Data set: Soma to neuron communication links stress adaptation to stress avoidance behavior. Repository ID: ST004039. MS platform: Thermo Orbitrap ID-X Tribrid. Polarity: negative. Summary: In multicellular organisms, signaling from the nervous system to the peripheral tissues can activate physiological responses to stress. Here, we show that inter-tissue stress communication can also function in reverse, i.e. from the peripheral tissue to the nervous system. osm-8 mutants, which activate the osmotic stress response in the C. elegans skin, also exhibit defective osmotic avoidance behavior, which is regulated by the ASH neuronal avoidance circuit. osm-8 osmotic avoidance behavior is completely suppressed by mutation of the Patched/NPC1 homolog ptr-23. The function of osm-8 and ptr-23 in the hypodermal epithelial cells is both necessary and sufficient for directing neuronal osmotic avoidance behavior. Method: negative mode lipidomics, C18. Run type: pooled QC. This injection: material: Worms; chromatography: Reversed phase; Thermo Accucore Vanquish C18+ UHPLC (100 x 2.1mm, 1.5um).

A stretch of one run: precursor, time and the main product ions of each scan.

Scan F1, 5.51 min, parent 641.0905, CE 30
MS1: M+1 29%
strong (>30%): 73.7252 87.7173 94.9974 129.9977 218.8678 277.3633

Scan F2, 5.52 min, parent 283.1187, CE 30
strong (>30%): 283.2643
weak (<5%): 282.2517 283.1989 283.3300 283.3466

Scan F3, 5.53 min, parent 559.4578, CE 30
strong (>30%): 92.9333 175.8033 219.8553 269.2515

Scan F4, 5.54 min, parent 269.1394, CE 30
strong (>30%): 269.2485
weak (<5%): 269.1751 269.1841 269.2173

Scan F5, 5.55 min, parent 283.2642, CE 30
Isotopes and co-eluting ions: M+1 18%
strong (>30%): 283.2643
weak (<5%): 283.1978 283.3294 283.3465

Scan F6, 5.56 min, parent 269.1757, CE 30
strong (>30%): 105.8984 269.1755

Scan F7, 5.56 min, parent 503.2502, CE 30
strong (>30%): 59.0139 78.0095 79.9258 100.9342 112.1501 113.0621 187.9190

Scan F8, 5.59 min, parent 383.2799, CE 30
strong (>30%): 69.8807 137.0272 157.8354 224.0119 235.7751

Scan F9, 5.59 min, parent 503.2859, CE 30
strong (>30%): 59.0138 61.9882 68.8795 87.0092 503.2886

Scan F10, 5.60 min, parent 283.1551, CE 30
strong (>30%): 283.2642
weak (<5%): 283.1841 283.1978 283.3295 283.3465

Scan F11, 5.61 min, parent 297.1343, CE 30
strong (>30%): 87.0091

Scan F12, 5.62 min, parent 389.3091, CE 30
strong (>30%): 59.0138
medium (5-30%): 131.8936 336.2656 383.4445

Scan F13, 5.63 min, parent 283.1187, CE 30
strong (>30%): 283.2643
weak (<5%): 282.2522 283.1835 283.1978 283.3296 283.3462

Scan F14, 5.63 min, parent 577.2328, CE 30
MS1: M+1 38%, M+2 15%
strong (>30%): 493.1414 561.2007 577.2317
medium (5-30%): 112.8764 293.0712 313.7336 562.1993

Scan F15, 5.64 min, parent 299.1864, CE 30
strong (>30%): 59.0138 87.0086 117.1203 217.0039 281.2108 299.1881
medium (5-30%): 69.0582 162.8055 246.8802 273.1751

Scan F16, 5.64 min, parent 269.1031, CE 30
strong (>30%): 106.9033

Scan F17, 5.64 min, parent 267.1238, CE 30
strong (>30%): 57.9943 230.4877

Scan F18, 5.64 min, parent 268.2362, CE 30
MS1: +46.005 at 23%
strong (>30%): 268.2358
medium (5-30%): 71.5141 145.4080

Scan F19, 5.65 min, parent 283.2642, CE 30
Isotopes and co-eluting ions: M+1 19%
strong (>30%): 283.2643
weak (<5%): 283.1833 283.1981 283.3302 283.3463

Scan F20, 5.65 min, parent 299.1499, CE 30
strong (>30%): 59.0139 87.0089 217.0038 299.1518

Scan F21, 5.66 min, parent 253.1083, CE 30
strong (>30%): 209.1545
medium (5-30%): 52.5766 63.4663 81.2568 102.0951 158.6842

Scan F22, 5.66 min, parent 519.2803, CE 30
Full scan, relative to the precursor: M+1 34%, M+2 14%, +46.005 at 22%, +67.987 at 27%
strong (>30%): 59.0138 84.1042 87.0092 133.1279 202.8455

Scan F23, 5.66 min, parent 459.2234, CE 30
strong (>30%): 59.0140 283.2644 413.2419

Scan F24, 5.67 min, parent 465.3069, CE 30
strong (>30%): 59.0140 79.0159 99.0455 115.9841 244.9270 405.2821

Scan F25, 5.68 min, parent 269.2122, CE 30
strong (>30%): 269.2131
medium (5-30%): 225.1493

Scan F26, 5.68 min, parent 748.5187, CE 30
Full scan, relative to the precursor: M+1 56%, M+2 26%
strong (>30%): 748.5202
medium (5-30%): 83.1690
weak (<5%): 103.8773 109.6825 189.2814 337.5829 626.8398

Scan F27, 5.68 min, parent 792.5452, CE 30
strong (>30%): 792.5438
medium (5-30%): 96.0300 695.7608 762.9349

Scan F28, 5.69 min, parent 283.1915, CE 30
strong (>30%): 283.2643
weak (<5%): 283.1980 283.3297 283.3463

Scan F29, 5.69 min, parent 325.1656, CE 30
strong (>30%): 52.1813 54.8666 88.5520 94.3061 123.8845 128.5216 234.4667

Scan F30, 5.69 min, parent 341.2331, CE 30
strong (>30%): 59.0138 87.0084 102.9283 145.9848 341.2303

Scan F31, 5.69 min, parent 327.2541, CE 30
strong (>30%): 87.0090 327.2562
medium (5-30%): 57.0346 178.9223

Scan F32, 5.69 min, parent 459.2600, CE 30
strong (>30%): 59.0138 82.8699 94.9212 283.2668

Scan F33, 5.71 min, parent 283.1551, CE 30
strong (>30%): 283.2643
weak (<5%): 283.1834 283.1981 283.3297 283.3465

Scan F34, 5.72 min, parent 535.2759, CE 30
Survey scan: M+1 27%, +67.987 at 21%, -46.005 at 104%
strong (>30%): 59.0138 73.0298 80.0866 97.0653 183.0807 306.1236

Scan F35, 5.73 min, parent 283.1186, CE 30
strong (>30%): 283.2643
weak (<5%): 282.2526 283.1989 283.3297 283.3462

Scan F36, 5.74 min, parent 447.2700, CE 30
strong (>30%): 59.0138 141.0177 275.0884 283.2671 365.2675

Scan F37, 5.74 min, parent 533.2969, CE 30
strong (>30%): 59.0136 102.0216 113.0612 152.0727 269.7667

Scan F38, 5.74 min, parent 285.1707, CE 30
strong (>30%): 59.0140 87.0091 285.1717
medium (5-30%): 162.8992 165.0966

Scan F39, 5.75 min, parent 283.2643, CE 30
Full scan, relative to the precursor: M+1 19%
strong (>30%): 283.2643
weak (<5%): 283.1988 283.3297 283.3465

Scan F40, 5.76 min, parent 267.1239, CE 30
strong (>30%): 54.1083 62.1553 67.2245 221.5202

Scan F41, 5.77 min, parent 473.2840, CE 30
strong (>30%): 59.0139 473.2829
medium (5-30%): 87.0090 172.7924 297.2457

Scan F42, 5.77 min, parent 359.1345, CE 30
strong (>30%): 59.0139
medium (5-30%): 87.0458 99.0448 108.0095

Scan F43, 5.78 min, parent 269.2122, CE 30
strong (>30%): 269.2130
medium (5-30%): 72.9933

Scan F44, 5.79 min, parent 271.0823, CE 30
strong (>30%): 57.0802 59.0138 87.0080 116.9710 183.1044 227.1288 236.7626 253.1093 253.1828

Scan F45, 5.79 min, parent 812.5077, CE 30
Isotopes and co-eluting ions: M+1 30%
strong (>30%): 108.0497 283.2676 349.2007 445.7274 812.5156

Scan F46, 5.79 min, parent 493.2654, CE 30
strong (>30%): 59.0140 66.8853 83.0620 91.0057 97.0661 100.9328

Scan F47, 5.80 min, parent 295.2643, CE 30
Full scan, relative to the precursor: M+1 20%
strong (>30%): 295.2642
weak (<5%): 295.1758 295.3520

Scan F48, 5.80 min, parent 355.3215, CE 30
strong (>30%): 355.3255
medium (5-30%): 59.0138 239.0662 244.8773 295.2644 309.3172

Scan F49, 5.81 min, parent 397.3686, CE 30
strong (>30%): 52.2859 77.8708 84.8185 136.7655 151.2604 209.1563 246.4529 397.3711

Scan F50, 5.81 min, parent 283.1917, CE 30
strong (>30%): 283.2643
weak (<5%): 283.1838 283.1988 283.3296 283.3465

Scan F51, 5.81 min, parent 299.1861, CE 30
strong (>30%): 51.9031 59.0139 87.0087 214.0564 217.0038 299.1883

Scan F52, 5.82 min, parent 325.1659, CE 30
strong (>30%): 150.1539 267.7670 278.8438

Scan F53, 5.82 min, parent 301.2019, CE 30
strong (>30%): 59.0140 87.0088
medium (5-30%): 57.0350 261.3206

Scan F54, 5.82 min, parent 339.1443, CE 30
strong (>30%): 238.1801

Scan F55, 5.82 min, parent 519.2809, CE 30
strong (>30%): 59.0138 62.5006 65.8505 69.6245 124.5624 128.2691 151.6985 179.9314 232.4906 424.6798

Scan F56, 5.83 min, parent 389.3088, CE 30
strong (>30%): 59.0138
medium (5-30%): 62.4716 67.5229 87.0089 95.3815 98.1569 103.5871 301.4971

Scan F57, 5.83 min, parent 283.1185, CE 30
strong (>30%): 283.2643
weak (<5%): 282.2518 283.1844 283.1989 283.3298 283.3467

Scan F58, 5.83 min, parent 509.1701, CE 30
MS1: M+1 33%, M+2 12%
strong (>30%): 425.0798 493.1393
medium (5-30%): 61.9885 191.0472 293.0710 509.1700

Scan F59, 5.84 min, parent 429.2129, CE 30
strong (>30%): 508.5723 626.0576

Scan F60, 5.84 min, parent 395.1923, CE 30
strong (>30%): 53.7161 63.2606 77.9101 101.2078 173.7635 230.1089

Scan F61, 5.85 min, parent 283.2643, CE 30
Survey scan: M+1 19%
strong (>30%): 283.2643
weak (<5%): 283.1980 283.3297 283.3465

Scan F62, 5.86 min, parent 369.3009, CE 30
strong (>30%): 99.0087 369.2975
medium (5-30%): 59.0140 75.9706 235.9467

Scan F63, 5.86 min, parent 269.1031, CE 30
strong (>30%): 96.1205 269.1049
